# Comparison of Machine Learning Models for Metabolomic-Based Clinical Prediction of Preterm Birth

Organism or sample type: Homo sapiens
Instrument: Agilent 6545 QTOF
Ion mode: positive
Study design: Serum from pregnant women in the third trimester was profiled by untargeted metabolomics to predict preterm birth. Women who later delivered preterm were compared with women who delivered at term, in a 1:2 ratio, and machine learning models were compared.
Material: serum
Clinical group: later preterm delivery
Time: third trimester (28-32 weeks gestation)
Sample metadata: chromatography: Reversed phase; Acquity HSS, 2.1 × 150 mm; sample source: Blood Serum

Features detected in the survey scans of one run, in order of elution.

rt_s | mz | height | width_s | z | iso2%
428 | 367.218 | 1.5e3 | 10 | 2 | -
429 | 411.245 | 2.6e3 | 10 | - | -
429 | 341.192 | 1.7e3 | 4 | 1 | -
429 | 142.041 | 9.3e2 | 3 | - | -
429 | 270.206 | 5.3e2 | 2 | - | -
429 | 163.075 | 3.9e3 | 4 | 1 | -
430 | 711.448 | 1.6e3 | 9 | - | -
430 | 145.065 | 1.4e3 | 3 | - | -
430 | 117.070 | 9.5e2 | 3 | - | -
430 | 219.175 | 5.8e2 | 4 | - | -
430 | 123.081 | 5.2e2 | 10 | - | -
430 | 755.474 | 1.0e3 | 8 | 1 | -
430 | 411.747 | 9.1e2 | 11 | 2 | -
430 | 423.199 | 8.1e2 | 3 | - | -
430 | 799.500 | 6.2e2 | 10 | - | -
430 | 203.094 | 8.9e2 | 4 | - | -
430 | 238.104 | 6.8e2 | 3 | - | -
430 | 209.049 | 6.1e2 | 5 | - | -
431 | 328.096 | 1.8e3 | 4 | - | -
431 | 329.103 | 1.4e3 | 4 | - | -
431 | 376.127 | 1.4e3 | 5 | - | -
431 | 398.108 | 1.0e3 | 6 | - | -
431 | 381.118 | 7.1e2 | 5 | - | -
431 | 354.158 | 5.9e2 | 4 | - | -
431 | 69.070 | 5.7e2 | 3 | - | -
431 | 268.085 | 5.4e2 | 5 | - | -
431 | 227.059 | 4.2e3 | 4 | 1 | -
431 | 382.144 | 3.3e3 | 4 | 1 | -
431 | 359.137 | 3.2e3 | 4 | 1 | -
431 | 239.164 | 2.7e3 | 4 | 1 | -
431 | 171.101 | 2.5e3 | 3 | 1 | -
431 | 433.259 | 2.4e3 | 9 | 2 | -
431 | 125.096 | 2.2e3 | 4 | - | -
431 | 615.308 | 1.6e3 | 3 | 1 | -
431 | 609.290 | 1.4e3 | 3 | 1 | -
431 | 602.273 | 1.3e3 | 2 | - | -
431 | 603.279 | 1.0e3 | 2 | - | -
431 | 320.182 | 1.0e3 | 3 | - | -
431 | 221.153 | 1.0e3 | 4 | - | -
431 | 404.125 | 8.8e2 | 6 | - | -
431 | 185.570 | 8.5e2 | 4 | - | -
431 | 292.211 | 7.2e2 | 4 | - | -
431 | 107.085 | 5.8e2 | 4 | - | -
431 | 678.303 | 5.4e2 | 2 | - | -
431 | 158.154 | 1.4e3 | 4 | - | -
431 | 889.483 | 8.8e2 | 2 | 1 | -
432 | 301.198 | 1.6e3 | 12 | - | -
432 | 169.594 | 7.8e2 | 5 | - | -
432 | 331.104 | 7.2e2 | 4 | - | -
432 | 369.122 | 7.7e2 | 4 | - | -
432 | 373.218 | 2.8e3 | 6 | 1 | -
432 | 626.351 | 8.7e2 | 4 | - | -
432 | 300.197 | 6.5e2 | 3 | - | -
432 | 321.165 | 6.0e2 | 8 | - | -
432 | 535.286 | 5.9e2 | 7 | - | -
432 | 648.334 | 5.3e2 | 4 | - | -
433 | 455.271 | 2.2e3 | 10 | 2 | -
433 | 477.285 | 1.8e3 | 8 | - | -
433 | 243.136 | 5.4e2 | 6 | - | -
433 | 353.193 | 7.9e2 | 5 | - | -
433 | 311.145 | 5.7e2 | 5 | - | -
433 | 488.299 | 1.4e3 | 4 | - | -
433 | 521.311 | 1.1e3 | 8 | 2 | -
434 | 499.297 | 1.6e3 | 9 | 2 | -
434 | 466.314 | 1.5e3 | 3 | 1 | -
434 | 285.166 | 1.5e3 | 5 | - | -
434 | 477.786 | 9.6e2 | 9 | - | -
434 | 390.225 | 5.9e2 | 3 | - | -
434 | 252.635 | 5.5e2 | 3 | - | -
435 | 266.145 | 4.2e3 | 3 | 2 | -
435 | 217.119 | 1.7e3 | 5 | - | -
435 | 170.084 | 9.6e2 | 5 | - | -
435 | 531.283 | 7.7e2 | 3 | - | -
435 | 361.160 | 5.2e2 | 3 | - | -
435 | 131.002 | 2.5e3 | 4 | - | -
435 | 241.141 | 2.5e3 | 5 | - | -
435 | 127.111 | 2.0e3 | 4 | - | -
435 | 150.072 | 1.0e3 | 3 | - | -
435 | 313.096 | 8.3e2 | 4 | - | -
436 | 219.159 | 2.6e3 | 3 | - | -
436 | 320.100 | 2.2e3 | 4 | - | -
436 | 167.143 | 1.8e3 | 3 | - | -
436 | 291.156 | 1.6e3 | 7 | - | -
436 | 347.208 | 1.2e3 | 2 | 2 | -
436 | 543.323 | 8.5e2 | 8 | 2 | -
436 | 345.223 | 3.7e3 | 10 | 1 | -
436 | 172.028 | 1.3e3 | 4 | - | -
436 | 327.140 | 1.2e3 | 5 | - | -
436 | 57.069 | 8.1e2 | 4 | - | -
436 | 109.101 | 7.9e2 | 5 | - | -
436 | 188.000 | 6.1e2 | 5 | - | -
436 | 521.262 | 5.5e2 | 2 | - | -
436 | 175.080 | 7.2e2 | 5 | - | -
436 | 396.220 | 5.9e2 | 4 | - | -
436 | 418.234 | 5.8e2 | 11 | - | -
437 | 267.192 | 6.0e2 | 7 | - | -
437 | 445.276 | 2.9e3 | 6 | 1 | -
437 | 209.114 | 1.7e3 | 4 | - | -
437 | 440.247 | 5.5e2 | 11 | - | -
438 | 265.177 | 2.8e3 | 10 | 1 | -
438 | 565.336 | 6.6e2 | 8 | - | -
438 | 283.150 | 6.6e2 | 6 | - | -
438 | 416.224 | 5.2e2 | 5 | - | -
438 | 477.292 | 9.9e2 | 2 | - | -
438 | 389.249 | 3.8e3 | 10 | - | -
438 | 219.174 | 1.6e3 | 3 | - | -
438 | 325.161 | 6.6e2 | 7 | - | -
438 | 396.214 | 6.3e2 | 3 | - | -
438 | 350.267 | 5.4e2 | 3 | - | -
439 | 433.275 | 2.4e3 | 11 | 1 | -
439 | 267.156 | 8.7e2 | 12 | - | -
439 | 462.261 | 6.0e2 | 8 | - | -
439 | 247.130 | 1.0e3 | 7 | - | -
440 | 378.151 | 6.5e2 | 4 | - | -
440 | 185.154 | 1.1e3 | 5 | - | -
440 | 123.117 | 6.7e2 | 4 | - | -
441 | 213.146 | 3.8e3 | 4 | - | -
441 | 351.177 | 2.4e3 | 4 | 1 | -
441 | 132.567 | 7.1e2 | 8 | - | -
441 | 125.986 | 2.9e3 | 87 | - | -
441 | 337.197 | 5.7e2 | 5 | - | -
441 | 163.075 | 2.1e3 | 4 | - | -
441 | 477.301 | 1.6e3 | 9 | 1 | -
441 | 70.991 | 5.6e2 | 37 | - | -
442 | 239.127 | 2.4e3 | 4 | - | -
442 | 142.976 | 1.1e3 | 9 | - | -
442 | 159.554 | 8.7e2 | 4 | - | -
442 | 323.079 | 6.4e2 | 3 | - | -
442 | 279.192 | 8.3e2 | 15 | - | -
442 | 105.033 | 8.2e2 | 4 | - | -
442 | 169.054 | 1.3e3 | 3 | - | -
442 | 216.097 | 1.1e3 | 3 | - | -
442 | 249.109 | 1.0e3 | 6 | - | -
442 | 243.055 | 1.0e3 | 3 | - | -
442 | 390.252 | 6.7e2 | 11 | - | -
442 | 223.130 | 5.4e2 | 11 | - | -
443 | 271.050 | 1.2e3 | 3 | - | -
443 | 210.080 | 1.2e3 | 3 | - | -
443 | 355.143 | 9.4e2 | 3 | - | -
443 | 226.052 | 5.6e2 | 3 | - | -
443 | 84.959 | 1.5e3 | 81 | - | -
443 | 267.192 | 7.1e2 | 5 | - | -
443 | 158.154 | 9.8e2 | 3 | - | -
443 | 296.255 | 9.3e2 | 4 | - | -
443 | 565.352 | 5.8e2 | 13 | - | -
444 | 205.143 | 7.7e2 | 4 | - | -
444 | 218.115 | 7.3e2 | 3 | - | -
444 | 311.182 | 1.1e3 | 7 | - | -
444 | 402.169 | 6.0e2 | 2 | - | -
444 | 415.200 | 5.6e2 | 3 | - | -
445 | 237.109 | 1.0e3 | 4 | - | -
445 | 299.146 | 1.3e3 | 6 | - | -
445 | 563.244 | 1.0e3 | 4 | 1 | -
445 | 307.100 | 6.8e2 | 4 | - | -
445 | 150.572 | 5.6e2 | 7 | - | -
445 | 57.069 | 2.0e3 | 7 | - | -
445 | 129.057 | 8.4e2 | 7 | - | -
446 | 172.028 | 2.6e3 | 7 | - | -
446 | 371.097 | 2.0e3 | 4 | 1 | -
446 | 240.129 | 1.9e3 | 4 | - | -
446 | 248.117 | 1.4e3 | 3 | 2 | -
446 | 405.078 | 1.3e3 | 5 | - | -
446 | 109.101 | 1.2e3 | 7 | - | -
446 | 349.157 | 1.1e3 | 5 | - | -
446 | 355.194 | 9.9e2 | 3 | 2 | -
446 | 325.093 | 9.9e2 | 4 | - | -
446 | 230.247 | 8.8e2 | 5 | - | -
446 | 319.082 | 8.3e2 | 5 | - | -
446 | 247.619 | 7.6e2 | 3 | - | -
446 | 243.941 | 7.1e2 | 4 | - | -
446 | 397.182 | 6.6e2 | 4 | - | -
446 | 357.193 | 5.9e2 | 3 | - | -
446 | 367.171 | 5.5e2 | 9 | - | -
446 | 246.118 | 3.1e3 | 4 | 2 | -
446 | 275.116 | 2.6e3 | 3 | 1 | -
446 | 339.218 | 2.4e3 | 3 | 2 | -
446 | 309.128 | 2.3e3 | 5 | 1 | -
446 | 461.268 | 2.3e3 | 3 | - | -
446 | 263.123 | 2.2e3 | 5 | - | -
446 | 107.966 | 2.2e3 | 4 | - | -
446 | 230.144 | 2.1e3 | 4 | 2 | -
446 | 481.274 | 1.8e3 | 3 | 1 | -
446 | 388.088 | 1.8e3 | 4 | - | -
446 | 475.256 | 1.1e3 | 3 | - | -
446 | 257.106 | 1.0e3 | 4 | - | -
446 | 366.181 | 8.8e2 | 4 | 2 | -
446 | 364.117 | 8.7e2 | 4 | - | -
446 | 369.188 | 8.5e2 | 8 | - | -
446 | 223.048 | 7.8e2 | 3 | - | -
446 | 482.739 | 7.4e2 | 3 | 2 | -
446 | 373.663 | 7.4e2 | 4 | - | -
446 | 606.239 | 6.3e2 | 3 | - | -
446 | 623.229 | 5.7e2 | 4 | - | -
446 | 374.166 | 5.7e2 | 3 | - | -
446 | 459.292 | 3.3e3 | 3 | 1 | -
446 | 150.072 | 2.8e3 | 7 | - | -
446 | 247.123 | 2.2e3 | 3 | - | -
446 | 188.000 | 1.9e3 | 6 | - | -
446 | 349.204 | 1.9e3 | 3 | 2 | -
446 | 190.000 | 1.1e3 | 6 | - | -
446 | 512.203 | 8.9e2 | 3 | - | -
446 | 356.194 | 8.2e2 | 3 | 2 | -
446 | 365.124 | 7.7e2 | 3 | - | -
447 | 309.166 | 1.5e3 | 7 | - | -
447 | 318.075 | 1.4e3 | 8 | - | -
447 | 183.069 | 9.7e2 | 4 | - | -
447 | 112.991 | 8.8e2 | 8 | - | -
447 | 313.097 | 6.9e2 | 7 | - | -
447 | 456.283 | 6.3e2 | 3 | - | -
447 | 170.084 | 2.0e3 | 7 | - | -
447 | 251.125 | 3.3e3 | 6 | 1 | -
447 | 276.156 | 7.6e2 | 4 | - | -
448 | 245.114 | 2.5e3 | 4 | - | -
448 | 369.224 | 9.6e2 | 4 | - | -
448 | 281.135 | 7.9e2 | 6 | - | -
448 | 175.080 | 1.6e3 | 8 | - | -
448 | 289.140 | 1.5e3 | 3 | - | -
448 | 387.234 | 1.2e3 | 7 | - | -
449 | 279.156 | 1.6e3 | 9 | - | -
449 | 343.208 | 1.2e3 | 7 | - | -
449 | 290.268 | 1.0e3 | 4 | - | -
449 | 313.198 | 3.8e3 | 6 | 1 | -
449 | 293.172 | 1.5e3 | 9 | 1 | -
449 | 261.146 | 1.4e3 | 14 | - | -
449 | 299.182 | 7.1e2 | 8 | - | -
449 | 293.135 | 1.2e3 | 5 | 1 | -
450 | 385.182 | 7.1e2 | 7 | - | -
450 | 259.130 | 5.4e2 | 8 | - | -
450 | 249.146 | 2.3e3 | 6 | - | -
450 | 315.177 | 1.6e3 | 4 | - | -
450 | 359.203 | 1.4e3 | 7 | - | -
450 | 431.260 | 9.0e2 | 8 | - | -
450 | 475.286 | 7.3e2 | 8 | - | -
450 | 223.168 | 6.3e2 | 7 | - | -
450 | 371.203 | 5.9e2 | 6 | - | -
450 | 233.151 | 5.4e2 | 5 | - | -
450 | 311.146 | 7.1e2 | 8 | - | -
451 | 295.187 | 9.7e2 | 4 | - | -
451 | 247.130 | 2.5e3 | 6 | 1 | -
451 | 403.229 | 1.1e3 | 8 | - | -
451 | 363.213 | 6.7e2 | 4 | - | -
451 | 217.120 | 6.2e2 | 6 | - | -
451 | 205.120 | 9.4e2 | 8 | - | -
452 | 211.130 | 2.0e3 | 4 | - | -
452 | 519.312 | 6.1e2 | 12 | - | -
452 | 277.140 | 1.3e3 | 7 | - | -
452 | 484.292 | 2.1e3 | 10 | 1 | -
452 | 451.288 | 6.2e2 | 10 | - | -
452 | 769.490 | 5.8e2 | 10 | - | -
453 | 528.318 | 1.7e3 | 10 | - | -
453 | 337.161 | 1.1e3 | 4 | - | -
453 | 418.754 | 1.0e3 | 9 | - | -
453 | 396.741 | 7.5e2 | 8 | - | -
453 | 572.845 | 5.3e2 | 9 | - | -
453 | 462.279 | 2.3e3 | 10 | - | -
453 | 506.305 | 2.0e3 | 9 | 2 | -
453 | 295.151 | 7.7e2 | 9 | - | -
453 | 550.833 | 7.8e2 | 9 | - | -
454 | 407.203 | 3.4e3 | 4 | 1 | -
454 | 440.767 | 1.0e3 | 10 | - | -
454 | 484.793 | 1.1e3 | 9 | - | -
454 | 447.255 | 6.3e2 | 18 | - | -
454 | 396.240 | 1.7e3 | 11 | - | -
454 | 528.820 | 8.3e2 | 10 | - | -
454 | 473.301 | 5.2e2 | 10 | - | -
455 | 418.253 | 2.3e3 | 10 | - | -
455 | 572.344 | 9.6e2 | 9 | - | -
455 | 440.266 | 2.5e3 | 11 | 1 | -
455 | 259.093 | 1.5e3 | 4 | - | -
455 | 725.463 | 9.6e2 | 10 | 1 | -
455 | 158.154 | 2.5e3 | 3 | - | -
455 | 219.135 | 1.2e3 | 16 | - | -
455 | 681.438 | 1.2e3 | 9 | 1 | -
455 | 594.357 | 6.6e2 | 10 | - | -
456 | 374.226 | 1.1e3 | 9 | 2 | -
456 | 462.781 | 1.0e3 | 11 | - | -
456 | 221.151 | 9.1e2 | 8 | - | -
456 | 136.060 | 5.9e2 | 4 | - | -
456 | 255.090 | 5.3e2 | 4 | - | -
456 | 148.562 | 1.6e3 | 4 | - | -
456 | 550.331 | 1.3e3 | 10 | - | -
456 | 199.133 | 1.2e3 | 4 | - | -
456 | 239.125 | 4.0e3 | 4 | 1 | -
456 | 302.214 | 3.3e3 | 3 | 1 | -
456 | 139.112 | 5.7e2 | 4 | - | -
457 | 89.507 | 1.9e3 | 80 | - | -
457 | 261.107 | 1.7e3 | 4 | - | -
457 | 239.161 | 7.8e2 | 4 | - | -
457 | 405.250 | 7.8e2 | 2 | - | -
457 | 68.993 | 1.3e3 | 78 | - | -
457 | 637.411 | 1.0e3 | 10 | - | -
459 | 593.385 | 7.3e2 | 12 | - | -
459 | 225.128 | 1.9e3 | 6 | - | -
459 | 297.166 | 1.2e3 | 9 | - | -
459 | 491.281 | 5.9e2 | 13 | - | -
460 | 286.143 | 3.7e3 | 3 | 1 | -
460 | 221.115 | 2.3e3 | 4 | 1 | -
460 | 249.109 | 9.6e2 | 3 | - | -
461 | 549.355 | 1.1e3 | 8 | 1 | -
461 | 277.141 | 2.4e3 | 5 | 1 | -
461 | 548.339 | 2.6e3 | 6 | - | -
461 | 315.214 | 1.3e3 | 8 | - | -
461 | 203.146 | 6.1e2 | 7 | - | -
462 | 181.123 | 9.9e2 | 5 | - | -
462 | 268.187 | 2.3e3 | 8 | 1 | -
462 | 203.104 | 2.3e3 | 3 | - | -
462 | 206.118 | 1.2e3 | 3 | - | -
462 | 343.294 | 6.2e2 | 4 | - | -
463 | 519.294 | 1.4e3 | 3 | 1 | -
463 | 279.156 | 3.2e3 | 5 | 1 | -
463 | 253.140 | 2.2e3 | 4 | 1 | -
463 | 231.063 | 1.7e3 | 4 | - | -
463 | 288.645 | 9.8e2 | 3 | 2 | -
463 | 163.039 | 7.1e2 | 3 | - | -
463 | 541.273 | 6.9e2 | 5 | - | -
464 | 237.146 | 1.5e3 | 4 | - | -
464 | 185.153 | 1.0e3 | 4 | - | -
465 | 289.200 | 2.8e3 | 3 | 1 | -
465 | 208.133 | 2.2e3 | 4 | 1 | -
465 | 184.591 | 1.3e3 | 3 | - | -
465 | 271.190 | 3.6e3 | 3 | 1 | -
465 | 213.128 | 1.8e3 | 4 | - | -
465 | 333.164 | 1.0e3 | 6 | - | -
465 | 281.172 | 9.1e2 | 22 | - | -
465 | 164.078 | 8.3e2 | 4 | - | -
465 | 329.193 | 7.9e2 | 4 | - | -
466 | 252.183 | 5.6e2 | 8 | - | -
466 | 223.167 | 8.2e2 | 4 | - | -
466 | 180.101 | 7.2e2 | 5 | - | -
467 | 363.213 | 5.7e2 | 4 | - | -
467 | 316.187 | 7.3e2 | 4 | - | -
468 | 255.167 | 1.9e3 | 4 | - | -
468 | 327.190 | 5.4e2 | 4 | - | -
468 | 195.101 | 5.6e2 | 3 | - | -
469 | 172.169 | 1.3e3 | 5 | - | -
469 | 264.165 | 9.4e2 | 9 | - | -
470 | 242.284 | 1.6e3 | 4 | 1 | -
470 | 405.187 | 1.1e3 | 4 | - | -
470 | 208.066 | 9.1e2 | 4 | - | -
470 | 210.062 | 5.3e2 | 3 | - | -
470 | 214.253 | 6.9e2 | 8 | - | -
471 | 667.418 | 5.3e2 | 14 | - | -
471 | 180.136 | 2.4e3 | 4 | - | -
471 | 351.214 | 7.8e2 | 4 | - | -
471 | 209.114 | 7.6e2 | 8 | - | -
471 | 119.068 | 6.4e2 | 3 | - | -
471 | 255.192 | 5.6e2 | 4 | - | -
471 | 253.177 | 4.2e3 | 3 | 1 | -
471 | 483.255 | 3.5e3 | 3 | 1 | -
471 | 251.125 | 1.3e3 | 5 | - | -
471 | 250.114 | 9.1e2 | 3 | - | -
471 | 461.272 | 8.3e2 | 4 | - | -
471 | 443.262 | 7.5e2 | 4 | - | -
472 | 391.208 | 1.2e3 | 4 | - | -
472 | 230.248 | 1.5e3 | 5 | - | -
472 | 247.166 | 7.3e2 | 4 | - | -
472 | 579.853 | 7.2e2 | 12 | - | -
472 | 109.101 | 7.1e2 | 5 | - | -
472 | 411.197 | 3.2e3 | 3 | 1 | -
472 | 431.260 | 2.1e3 | 6 | 1 | -
472 | 200.164 | 5.5e2 | 4 | - | -
472 | 283.151 | 5.3e2 | 5 | - | -
473 | 623.390 | 8.7e2 | 12 | - | -
473 | 601.867 | 5.5e2 | 12 | - | -
473 | 448.294 | 7.3e2 | 14 | - | -
473 | 492.318 | 6.2e2 | 11 | - | -
474 | 293.135 | 6.2e2 | 5 | - | -
474 | 359.239 | 3.0e3 | 9 | 1 | -
474 | 535.338 | 2.2e3 | 11 | 1 | -
474 | 601.365 | 8.9e2 | 11 | - | -
475 | 447.290 | 3.9e3 | 11 | - | -
475 | 557.339 | 1.4e3 | 10 | 2 | -
475 | 513.815 | 1.1e3 | 11 | 2 | -
475 | 228.268 | 9.4e2 | 6 | - | -
475 | 579.364 | 1.5e3 | 12 | 1 | -
475 | 207.135 | 9.6e2 | 5 | - | -
475 | 503.318 | 2.7e3 | 7 | 1 | -
475 | 535.828 | 8.8e2 | 12 | - | -
476 | 491.314 | 3.2e3 | 10 | - | -
476 | 295.151 | 2.1e3 | 4 | - | -
476 | 295.187 | 7.5e2 | 6 | - | -
476 | 469.788 | 8.1e2 | 11 | - | -
476 | 513.313 | 1.8e3 | 10 | - | -
476 | 239.162 | 3.3e3 | 4 | 1 | -
476 | 633.253 | 1.2e3 | 3 | 1 | -
477 | 315.213 | 1.6e3 | 5 | - | -
477 | 158.520 | 1.4e3 | 4 | - | -
477 | 347.040 | 1.0e3 | 3 | - | -
477 | 459.068 | 1.0e3 | 4 | - | -
477 | 180.012 | 8.5e2 | 4 | - | -
477 | 238.021 | 3.2e3 | 3 | 2 | -
477 | 258.534 | 2.7e3 | 3 | 2 | -
477 | 219.047 | 2.4e3 | 4 | - | -
477 | 302.999 | 1.7e3 | 4 | - | -
477 | 179.014 | 1.6e3 | 4 | 2 | -
477 | 180.963 | 1.5e3 | 4 | - | -
477 | 178.014 | 1.4e3 | 4 | - | -
477 | 321.166 | 1.2e3 | 3 | - | -
477 | 129.001 | 1.1e3 | 4 | - | -
477 | 162.039 | 9.7e2 | 4 | 2 | -
